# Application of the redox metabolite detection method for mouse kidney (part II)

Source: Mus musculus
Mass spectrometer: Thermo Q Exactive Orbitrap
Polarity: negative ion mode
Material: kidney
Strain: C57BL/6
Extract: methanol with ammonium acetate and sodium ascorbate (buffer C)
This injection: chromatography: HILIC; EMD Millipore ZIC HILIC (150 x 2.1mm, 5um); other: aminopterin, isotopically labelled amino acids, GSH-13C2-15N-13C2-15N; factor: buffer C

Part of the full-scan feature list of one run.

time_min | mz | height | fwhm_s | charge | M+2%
8.91 | 242.080 | 8.8e5 | 13 | - | -
8.93 | 88.040 | 4.4e6 | 13 | - | -
8.93 | 87.009 | 2.9e6 | 9 | - | -
8.93 | 470.061 | 2.7e6 | 15 | - | -
8.93 | 766.113 | 1.1e6 | 15 | - | -
8.93 | 434.133 | 1.0e6 | 14 | - | -
8.93 | 112.988 | 9.2e5 | 12 | - | -
8.93 | 365.037 | 8.6e5 | 26 | - | -
8.93 | 91.022 | 8.1e5 | 187 | - | -
8.93 | 295.032 | 6.5e5 | 19 | 1 | -
8.95 | 226.049 | 1.3e6 | 12 | - | -
8.95 | 428.110 | 8.5e5 | 13 | 1 | 52
8.95 | 381.543 | 7.9e5 | 3 | - | -
8.98 | 256.096 | 6.9e6 | 14 | - | -
8.98 | 197.022 | 5.3e6 | 17 | - | -
8.98 | 125.018 | 1.2e6 | 19 | - | -
9.00 | 318.096 | 4.5e7 | 16 | 1 | 3
9.00 | 171.007 | 3.3e7 | 16 | 1 | -
9.00 | 175.016 | 8.3e6 | 16 | - | -
9.00 | 175.014 | 3.7e6 | 13 | - | -
9.03 | 432.128 | 2.5e7 | 13 | 1 | -
9.03 | 115.004 | 2.3e7 | 7 | - | -
9.03 | 175.032 | 8.4e6 | 25 | - | -
9.03 | 175.086 | 1.1e6 | 12 | - | -
9.05 | 608.160 | 3.8e6 | 13 | 1 | -
9.05 | 113.024 | 3.1e6 | 25 | - | -
9.05 | 71.014 | 2.7e6 | 26 | - | -
9.05 | 603.160 | 1.4e6 | 11 | 1 | -
9.05 | 99.009 | 9.6e5 | 33 | - | -
9.05 | 693.123 | 8.6e5 | 12 | 1 | -
9.07 | 557.144 | 3.9e6 | 13 | 1 | 3
9.07 | 346.056 | 6.5e7 | 14 | 1 | 2
9.07 | 175.017 | 1.1e7 | 13 | - | -
9.07 | 381.111 | 9.1e6 | 14 | 1 | 1
9.07 | 87.009 | 5.2e6 | 17 | - | -
9.07 | 353.062 | 2.7e6 | 16 | - | -
9.07 | 197.007 | 1.4e6 | 32 | - | -
9.07 | 125.006 | 1.3e6 | 10 | - | -
9.07 | 257.099 | 7.8e5 | 16 | - | -
9.07 | 506.125 | 6.5e5 | 13 | - | -
9.09 | 522.088 | 1.7e7 | 13 | 1 | -
9.10 | 85.030 | 1.3e6 | 33 | - | -
9.10 | 350.049 | 9.4e5 | 17 | - | -
9.12 | 175.025 | 1.7e9 | 20 | 1 | -
9.12 | 115.004 | 2.7e7 | 12 | 1 | -
9.12 | 174.017 | 9.4e6 | 28 | - | -
9.12 | 471.071 | 8.3e6 | 11 | - | -
9.12 | 302.044 | 1.6e6 | 10 | - | -
9.14 | 351.057 | 7.4e7 | 20 | 1 | -
9.15 | 359.043 | 1.4e7 | 22 | - | -
9.15 | 178.032 | 1.7e6 | 20 | - | -
9.15 | 125.007 | 1.5e6 | 10 | - | -
9.15 | 127.004 | 1.3e6 | 20 | - | -
9.15 | 251.018 | 9.1e5 | 9 | - | -
9.15 | 255.233 | 8.4e5 | 3 | - | -
9.15 | 361.048 | 6.4e5 | 4 | - | -
9.17 | 124.007 | 1.4e8 | 19 | 1 | 1
9.17 | 175.018 | 8.2e6 | 15 | - | -
9.17 | 249.022 | 7.2e6 | 13 | - | -
9.17 | 472.074 | 1.1e6 | 10 | - | -
9.17 | 79.957 | 1.0e6 | 16 | - | -
9.19 | 300.040 | 5.8e7 | 14 | 1 | 4
9.19 | 373.039 | 3.6e6 | 7 | 1 | 40
9.19 | 322.022 | 2.8e6 | 8 | 1 | 6
9.19 | 271.004 | 1.3e6 | 16 | - | -
9.19 | 339.057 | 1.2e6 | 3 | 1 | -
9.20 | 360.046 | 2.1e6 | 13 | - | -
9.20 | 175.085 | 1.3e6 | 6 | - | -
9.20 | 499.052 | 8.7e5 | 9 | 1 | 21
9.22 | 126.003 | 6.4e6 | 20 | - | -
9.22 | 175.038 | 2.1e6 | 7 | - | -
9.22 | 135.030 | 1.1e6 | 13 | - | -
9.22 | 175.041 | 9.6e5 | 9 | - | -
9.24 | 358.047 | 3.7e6 | 20 | - | -
9.24 | 838.140 | 2.8e6 | 10 | 1 | -
9.27 | 787.121 | 1.5e6 | 12 | 1 | -
9.27 | 124.013 | 8.6e5 | 6 | - | -
9.29 | 145.062 | 1.4e7 | 15 | 1 | -
9.32 | 662.104 | 1.1e7 | 13 | 1 | 6
9.32 | 175.017 | 2.7e6 | 7 | - | -
9.32 | 249.055 | 1.5e6 | 13 | - | -
9.32 | 127.051 | 7.5e5 | 10 | - | -
9.34 | 540.054 | 5.0e6 | 13 | 1 | -
9.37 | 385.063 | 2.9e6 | 30 | 1 | -
9.37 | 195.051 | 2.2e6 | 15 | - | -
9.37 | 131.046 | 7.2e5 | 13 | - | -
9.46 | 115.004 | 2.1e6 | 6 | - | -
9.48 | 431.092 | 9.4e5 | 13 | 1 | 10
9.49 | 308.072 | 1.5e6 | 14 | - | -
9.49 | 143.108 | 1.1e6 | 149 | - | -
9.51 | 324.094 | 6.7e5 | 14 | 1 | -
9.51 | 152.535 | 1.8e6 | 15 | 2 | -
9.56 | 102.056 | 1.5e6 | 6 | - | -
9.56 | 328.059 | 1.0e6 | 13 | 1 | 7
9.58 | 306.077 | 3.4e7 | 14 | 1 | -
9.59 | 351.050 | 9.7e5 | 13 | - | -
9.61 | 145.014 | 2.5e6 | 4 | - | -
9.61 | 74.025 | 1.6e6 | 7 | - | -
9.61 | 87.009 | 1.2e6 | 9 | - | -
9.64 | 110.985 | 2.1e6 | 13 | - | -
9.66 | 426.065 | 7.7e5 | 18 | - | -
9.66 | 174.041 | 3.3e6 | 13 | 1 | -
9.66 | 78.959 | 6.6e5 | 6 | - | -
9.69 | 315.081 | 1.8e6 | 10 | 1 | 3
9.69 | 383.084 | 9.9e5 | 9 | 1 | -
9.71 | 146.046 | 1.1e8 | 13 | 1 | 1
9.71 | 128.035 | 7.5e6 | 13 | 1 | -
9.71 | 102.056 | 3.4e6 | 12 | - | -
9.71 | 168.028 | 2.0e6 | 15 | - | -
9.71 | 157.123 | 9.8e5 | 354 | - | -
9.73 | 369.044 | 2.9e6 | 13 | 1 | 11
9.73 | 74.025 | 2.3e6 | 12 | - | -
9.73 | 101.024 | 1.7e6 | 15 | - | -
9.73 | 307.115 | 1.3e6 | 12 | 1 | -
9.73 | 429.105 | 7.9e5 | 9 | 1 | -
9.76 | 214.049 | 3.7e7 | 15 | 1 | -
9.76 | 96.970 | 2.2e6 | 6 | - | -
9.76 | 75.009 | 1.2e6 | 16 | - | -
9.76 | 435.079 | 6.5e5 | 14 | 1 | -
9.78 | 346.056 | 4.5e6 | 3 | 1 | -
9.78 | 390.081 | 2.4e6 | 3 | 1 | 3
9.78 | 318.096 | 2.2e6 | 3 | - | -
9.78 | 662.105 | 1.7e6 | 3 | 1 | -
9.78 | 359.043 | 1.7e6 | 3 | - | -
9.78 | 540.054 | 7.2e5 | 3 | - | -
9.78 | 339.057 | 7.1e5 | 3 | - | -
9.81 | 94.981 | 7.1e6 | 119 | - | -
9.83 | 558.066 | 4.8e6 | 13 | 1 | 4
9.86 | 132.030 | 2.7e7 | 15 | 1 | 1
9.86 | 244.059 | 6.0e6 | 12 | 1 | 2
9.86 | 96.970 | 3.6e6 | 10 | - | -
9.86 | 278.529 | 6.8e5 | 9 | - | -
9.88 | 182.059 | 3.6e6 | 13 | - | -
9.88 | 78.959 | 8.1e5 | 13 | - | -
9.96 | 171.006 | 2.5e7 | 15 | 1 | -
9.96 | 343.020 | 1.1e6 | 10 | 1 | -
9.97 | 381.045 | 2.4e6 | 12 | 1 | -
10.00 | 363.034 | 6.1e6 | 12 | 1 | -
10.00 | 87.009 | 6.9e6 | 12 | - | -
10.00 | 426.023 | 6.2e6 | 15 | 1 | -
10.00 | 229.012 | 3.0e6 | 13 | 1 | -
10.00 | 99.009 | 2.4e6 | 13 | - | -
10.00 | 130.023 | 1.4e6 | 12 | - | -
10.04 | 290.945 | 1.4e6 | 9 | 1 | -
10.04 | 228.945 | 1.2e6 | 8 | - | -
10.04 | 116.929 | 1.0e6 | 25 | - | -
10.06 | 273.038 | 1.2e6 | 14 | - | -
10.08 | 117.019 | 1.9e7 | 16 | 1 | 1
10.08 | 85.030 | 1.8e6 | 15 | - | -
10.11 | 111.009 | 4.2e6 | 15 | - | -
10.11 | 384.051 | 1.2e6 | 26 | - | -
10.11 | 73.029 | 1.1e6 | 17 | - | -
10.11 | 515.056 | 9.2e5 | 12 | 1 | 7
10.15 | 191.020 | 6.2e7 | 30 | 1 | 1
10.15 | 147.030 | 4.5e7 | 28 | 1 | 1
10.15 | 129.019 | 3.2e7 | 28 | 1 | -
10.15 | 175.025 | 2.7e7 | 9 | 1 | -
10.15 | 409.044 | 1.1e7 | 13 | 1 | 3
10.15 | 87.009 | 8.9e6 | 19 | 1 | 1
10.15 | 427.054 | 8.1e6 | 4 | 1 | 4
10.15 | 367.053 | 8.0e6 | 4 | 1 | 3
10.15 | 146.046 | 6.4e6 | 9 | - | -
10.15 | 323.029 | 5.9e6 | 13 | 1 | 2
10.15 | 606.075 | 5.6e6 | 13 | 1 | 5
10.15 | 391.033 | 4.8e6 | 21 | 1 | 3
10.15 | 214.049 | 4.1e6 | 9 | - | -
10.15 | 145.014 | 3.3e6 | 23 | - | -
10.15 | 165.041 | 3.1e6 | 31 | 1 | -
10.15 | 274.105 | 2.8e6 | 12 | 1 | -
10.15 | 408.047 | 2.5e6 | 16 | - | -
10.15 | 101.024 | 2.5e6 | 30 | 1 | -
10.15 | 385.063 | 2.4e6 | 4 | 1 | -
10.15 | 124.007 | 2.1e6 | 9 | - | -
10.15 | 298.070 | 2.0e6 | 11 | 1 | 1
10.15 | 302.534 | 1.9e6 | 12 | 2 | -
10.15 | 135.030 | 1.9e6 | 64 | - | -
10.15 | 426.058 | 1.7e6 | 4 | - | -
10.15 | 296.038 | 1.6e6 | 17 | - | -
10.15 | 164.057 | 1.6e6 | 22 | - | -
10.15 | 390.037 | 1.3e6 | 21 | - | -
10.15 | 152.981 | 1.2e6 | 29 | - | -
10.15 | 203.067 | 1.1e6 | 13 | - | -
10.15 | 318.096 | 1.0e6 | 6 | - | -
10.15 | 83.014 | 8.0e5 | 25 | - | -
10.15 | 320.063 | 7.0e5 | 4 | - | -
10.15 | 217.016 | 6.5e5 | 9 | - | -
10.18 | 209.030 | 1.2e7 | 28 | 1 | 2
10.18 | 401.058 | 9.2e6 | 25 | 1 | 4
10.18 | 383.047 | 8.9e6 | 26 | - | -
10.18 | 419.068 | 3.9e6 | 22 | 1 | 4
10.18 | 85.030 | 2.0e6 | 13 | - | -
10.18 | 487.100 | 1.9e6 | 13 | 1 | -
10.18 | 361.018 | 1.5e6 | 13 | 1 | 4
10.22 | 75.009 | 1.6e6 | 13 | - | -
10.26 | 99.009 | 2.5e6 | 15 | - | -
10.26 | 407.028 | 9.3e5 | 12 | 1 | -
10.26 | 423.040 | 8.3e5 | 14 | 1 | 61
10.26 | 317.111 | 7.9e5 | 12 | 1 | -
10.29 | 163.025 | 4.1e6 | 17 | 1 | -
10.31 | 253.050 | 1.1e6 | 13 | - | -
10.33 | 105.019 | 1.7e6 | 13 | - | -
10.36 | 367.052 | 2.6e6 | 9 | - | -
10.40 | 347.040 | 8.8e6 | 13 | 1 | 2
10.40 | 239.017 | 2.5e6 | 13 | 1 | 10
10.40 | 173.016 | 8.2e5 | 13 | 2 | -
10.47 | 96.970 | 5.1e6 | 7 | - | -
10.47 | 105.019 | 3.8e6 | 9 | - | -
10.51 | 78.959 | 3.6e6 | 9 | - | -
10.53 | 229.012 | 1.1e6 | 16 | 1 | -
10.55 | 140.012 | 1.9e7 | 15 | 1 | 1
10.55 | 193.035 | 1.4e6 | 24 | 1 | -
10.55 | 288.997 | 1.1e6 | 11 | 1 | -
10.55 | 177.004 | 9.0e5 | 15 | - | -
10.58 | 237.989 | 3.1e6 | 12 | 1 | 1
10.58 | 260.125 | 1.7e6 | 14 | 1 | -
10.60 | 322.045 | 6.6e5 | 14 | 1 | -
10.62 | 96.970 | 3.0e7 | 13 | - | -
10.62 | 133.014 | 2.3e7 | 17 | 1 | 1
10.62 | 194.947 | 1.1e7 | 13 | - | -
10.62 | 176.936 | 5.7e6 | 13 | - | -
10.62 | 292.924 | 2.1e6 | 10 | - | -
10.62 | 314.906 | 9.8e5 | 15 | - | -
10.62 | 216.928 | 7.4e5 | 20 | - | -
10.62 | 254.913 | 7.0e5 | 13 | - | -
10.65 | 115.004 | 2.0e6 | 11 | 1 | -
10.65 | 259.022 | 1.9e6 | 14 | 1 | -
10.65 | 412.883 | 7.3e5 | 12 | - | -
10.69 | 425.039 | 1.0e6 | 10 | 1 | -
10.69 | 349.022 | 9.6e5 | 9 | 1 | -
10.71 | 407.028 | 1.1e6 | 12 | 1 | -
10.73 | 629.138 | 7.2e5 | 13 | - | -
10.80 | 435.120 | 1.6e6 | 13 | 1 | 4
10.80 | 288.120 | 1.3e6 | 11 | 1 | -
10.80 | 326.974 | 1.0e6 | 21 | - | -
10.80 | 135.024 | 9.8e5 | 11 | - | -
10.80 | 277.033 | 7.0e5 | 19 | - | -
10.84 | 143.108 | 9.6e5 | 189 | - | -
10.84 | 88.988 | 7.3e5 | 15 | - | -
10.85 | 289.033 | 1.3e6 | 14 | - | -
10.85 | 255.075 | 8.7e5 | 15 | - | -
10.87 | 135.030 | 1.7e8 | 24 | 1 | 1
10.87 | 423.023 | 6.0e7 | 19 | 1 | 4
10.87 | 207.015 | 5.8e7 | 19 | 1 | 2
10.87 | 179.056 | 3.2e7 | 17 | 1 | 1
10.87 | 422.027 | 1.6e7 | 18 | - | -
10.87 | 228.997 | 1.4e6 | 27 | - | -
10.87 | 152.986 | 7.9e5 | 17 | - | -
10.91 | 415.037 | 3.1e6 | 20 | 1 | 5
10.91 | 387.118 | 2.3e6 | 13 | 1 | -
10.91 | 445.054 | 2.2e6 | 13 | 1 | -
10.91 | 437.019 | 1.6e6 | 16 | 1 | 6
10.91 | 161.046 | 9.7e5 | 19 | - | -
10.91 | 75.009 | 8.7e5 | 24 | - | -
10.91 | 115.076 | 6.7e5 | 130 | - | -
10.94 | 135.035 | 8.8e5 | 22 | - | -
10.94 | 282.020 | 6.8e5 | 13 | - | -
10.98 | 135.025 | 9.0e5 | 15 | - | -
11.00 | 565.049 | 2.6e6 | 15 | - | -
11.05 | 379.033 | 1.2e6 | 4 | 1 | -
11.09 | 482.102 | 7.0e5 | 17 | 1 | 12
11.14 | 356.099 | 4.7e6 | 13 | 1 | 3
11.16 | 362.051 | 9.7e6 | 14 | 1 | 2
11.16 | 180.522 | 8.7e5 | 13 | 2 | -
11.20 | 84.009 | 7.2e5 | 135 | - | -
11.23 | 742.072 | 1.2e6 | 15 | 1 | 6
11.23 | 118.999 | 8.3e5 | 9 | - | -
11.23 | 309.507 | 8.1e5 | 14 | 2 | -
11.23 | 393.008 | 6.5e5 | 15 | - | -
11.27 | 184.986 | 1.3e6 | 22 | 1 | -
11.27 | 259.022 | 9.3e5 | 14 | 1 | 2
11.32 | 425.081 | 5.3e6 | 12 | 1 | 8
11.36 | 275.088 | 3.8e6 | 13 | 1 | 2
11.38 | 129.019 | 1.2e6 | 33 | - | -
11.43 | 241.060 | 9.6e6 | 17 | 1 | -
11.45 | 168.981 | 7.1e5 | 15 | - | -
11.48 | 88.988 | 2.4e6 | 9 | - | -
11.48 | 146.046 | 1.6e6 | 15 | 1 | -
11.48 | 190.036 | 6.7e5 | 15 | 1 | -
11.54 | 309.088 | 1.6e6 | 13 | 1 | 5
11.59 | 165.041 | 2.5e6 | 33 | 1 | -
11.59 | 209.030 | 2.5e6 | 33 | 1 | 1
11.67 | 88.988 | 1.4e7 | 11 | 1 | 1
11.67 | 200.965 | 1.0e6 | 13 | 1 | -
11.67 | 166.975 | 6.5e5 | 15 | - | -
11.70 | 254.982 | 1.2e6 | 21 | - | -
11.70 | 210.972 | 1.1e6 | 22 | - | -
11.74 | 288.950 | 1.5e6 | 17 | - | -
11.81 | 135.030 | 1.3e6 | 20 | - | -
11.81 | 96.970 | 1.3e6 | 13 | - | -
11.81 | 204.999 | 7.7e5 | 24 | 1 | -
11.83 | 611.148 | 8.6e5 | 14 | 1 | 12
11.85 | 313.004 | 1.1e6 | 32 | 1 | 3
11.88 | 96.960 | 4.1e6 | 13 | - | -
11.88 | 129.019 | 1.2e6 | 9 | - | -
11.88 | 216.910 | 8.7e5 | 13 | - | -
11.88 | 118.942 | 7.2e5 | 11 | - | -
11.92 | 365.037 | 6.9e5 | 12 | 1 | 4
11.99 | 191.020 | 9.0e6 | 15 | 1 | 2
12.03 | 100.986 | 7.8e5 | 22 | - | -
12.03 | 205.035 | 7.8e5 | 17 | 1 | -
12.07 | 175.025 | 1.8e7 | 15 | 1 | 1
12.07 | 157.014 | 2.4e6 | 13 | 1 | -
12.14 | 129.019 | 1.3e6 | 9 | - | -
12.14 | 147.030 | 7.8e5 | 13 | - | -
12.25 | 96.970 | 8.5e5 | 15 | - | -
12.32 | 94.981 | 5.0e6 | 13 | - | -
12.32 | 129.019 | 2.6e6 | 13 | 1 | -
12.32 | 173.009 | 2.4e6 | 20 | 1 | -
12.32 | 147.030 | 7.8e5 | 68 | - | -
12.39 | 100.986 | 7.5e5 | 15 | - | -
12.61 | 96.970 | 7.2e5 | 89 | - | -
12.72 | 116.983 | 1.3e6 | 17 | 1 | -
12.78 | 601.011 | 7.1e5 | 16 | 1 | 5
12.79 | 579.028 | 4.4e6 | 14 | 1 | 5
12.94 | 94.981 | 4.9e6 | 105 | - | -
12.94 | 189.004 | 1.1e6 | 17 | 1 | -
12.94 | 84.009 | 6.5e5 | 41 | 1 | -
13.01 | 129.019 | 6.7e5 | 15 | - | -
13.05 | 100.986 | 8.0e5 | 17 | - | -
13.16 | 116.929 | 1.0e6 | 46 | - | -
13.19 | 143.108 | 8.2e5 | 9 | - | -
13.30 | 100.986 | 9.3e5 | 15 | - | -
13.38 | 84.009 | 7.1e5 | 50 | 1 | -
13.41 | 116.929 | 1.1e6 | 17 | - | -
13.45 | 100.986 | 7.8e5 | 7 | - | -
13.70 | 175.025 | 2.5e7 | 9 | 1 | -
13.70 | 135.030 | 1.2e6 | 9 | - | -
13.85 | 172.958 | 2.0e6 | 83 | - | -
13.85 | 116.929 | 1.5e6 | 13 | - | -
13.85 | 100.986 | 8.6e5 | 42 | - | -
14.04 | 145.098 | 8.6e5 | 24 | - | -
14.12 | 143.108 | 7.5e5 | 10 | - | -
14.22 | 143.108 | 8.0e5 | 6 | - | -
14.24 | 117.929 | 9.1e5 | 4 | - | -
14.27 | 94.981 | 4.4e6 | 39 | - | -
14.27 | 272.883 | 1.1e6 | 178 | - | -
14.39 | 116.929 | 9.7e6 | 169 | - | -
14.39 | 117.929 | 1.1e6 | 6 | - | -
14.39 | 84.009 | 7.8e5 | 51 | - | -
14.59 | 194.906 | 6.7e6 | 237 | 1 | 4
14.59 | 195.906 | 1.1e6 | 228 | - | -
14.59 | 117.929 | 1.1e6 | 4 | - | -
14.64 | 175.025 | 3.2e6 | 6 | - | -
14.64 | 100.986 | 8.5e5 | 12 | - | -
14.72 | 173.104 | 2.0e6 | 24 | 1 | -
14.72 | 117.929 | 1.1e6 | 15 | - | -
14.77 | 175.025 | 1.5e6 | 6 | 1 | -
15.04 | 100.986 | 8.1e5 | 19 | - | -
15.07 | 117.929 | 1.0e6 | 7 | - | -
15.17 | 117.929 | 1.1e6 | 10 | - | -
15.27 | 157.123 | 8.4e5 | 61 | - | -
15.29 | 117.929 | 9.5e5 | 6 | - | -
15.42 | 117.929 | 9.4e5 | 7 | - | -
15.42 | 100.986 | 8.1e5 | 12 | - | -
15.54 | 91.022 | 6.5e5 | 69 | - | -
15.61 | 100.986 | 8.7e5 | 13 | - | -
15.69 | 117.929 | 8.8e5 | 15 | - | -
15.79 | 117.929 | 8.8e5 | 6 | - | -
15.86 | 94.981 | 4.1e6 | 28 | - | -
15.86 | 117.929 | 9.3e5 | 7 | - | -
15.89 | 143.108 | 8.5e5 | 25 | - | -
15.99 | 100.986 | 8.3e5 | 19 | - | -
16.04 | 117.929 | 9.0e5 | 13 | - | -
16.04 | 84.009 | 7.9e5 | 109 | - | -
16.16 | 143.108 | 8.2e5 | 9 | - | -
16.51 | 143.108 | 8.4e5 | 10 | - | -
16.54 | 117.929 | 8.2e5 | 12 | - | -
16.59 | 100.986 | 8.4e5 | 39 | - | -
16.66 | 143.108 | 7.6e5 | 6 | - | -
16.76 | 94.981 | 4.2e6 | 10 | - | -
16.89 | 117.929 | 8.4e5 | 6 | - | -
16.89 | 100.986 | 7.8e5 | 7 | - | -
17.01 | 157.123 | 8.4e5 | 63 | - | -
17.11 | 116.929 | 6.9e6 | 37 | - | -
17.11 | 117.929 | 7.7e5 | 9 | - | -
17.21 | 94.981 | 3.9e6 | 22 | - | -
17.21 | 117.929 | 7.6e5 | 12 | - | -
17.21 | 94.993 | 6.5e5 | 9 | - | -
17.34 | 143.108 | 8.0e5 | 13 | - | -
17.39 | 117.929 | 7.8e5 | 9 | - | -
17.51 | 94.981 | 3.9e6 | 46 | - | -
17.51 | 117.929 | 7.3e5 | 7 | - | -
17.59 | 116.929 | 6.1e6 | 64 | - | -
17.59 | 100.986 | 7.8e5 | 9 | - | -
17.59 | 94.993 | 7.3e5 | 7 | - | -
17.64 | 143.108 | 8.1e5 | 21 | - | -
17.84 | 94.993 | 7.1e5 | 6 | - | -
17.99 | 91.022 | 6.7e5 | 15 | - | -
18.01 | 143.108 | 7.5e5 | 7 | - | -
18.09 | 94.993 | 7.6e5 | 6 | - | -
18.16 | 94.993 | 7.6e5 | 4 | - | -
18.29 | 94.981 | 3.6e6 | 6 | - | -
18.29 | 100.986 | 8.7e5 | 25 | - | -
18.29 | 143.108 | 7.8e5 | 19 | - | -
18.29 | 94.993 | 7.7e5 | 7 | - | -
18.39 | 94.981 | 3.6e6 | 6 | - | -
18.41 | 94.993 | 8.1e5 | 9 | - | -
18.41 | 84.009 | 6.8e5 | 28 | 1 | -
18.54 | 94.993 | 8.5e5 | 9 | - | -
18.59 | 94.981 | 3.5e6 | 16 | - | -
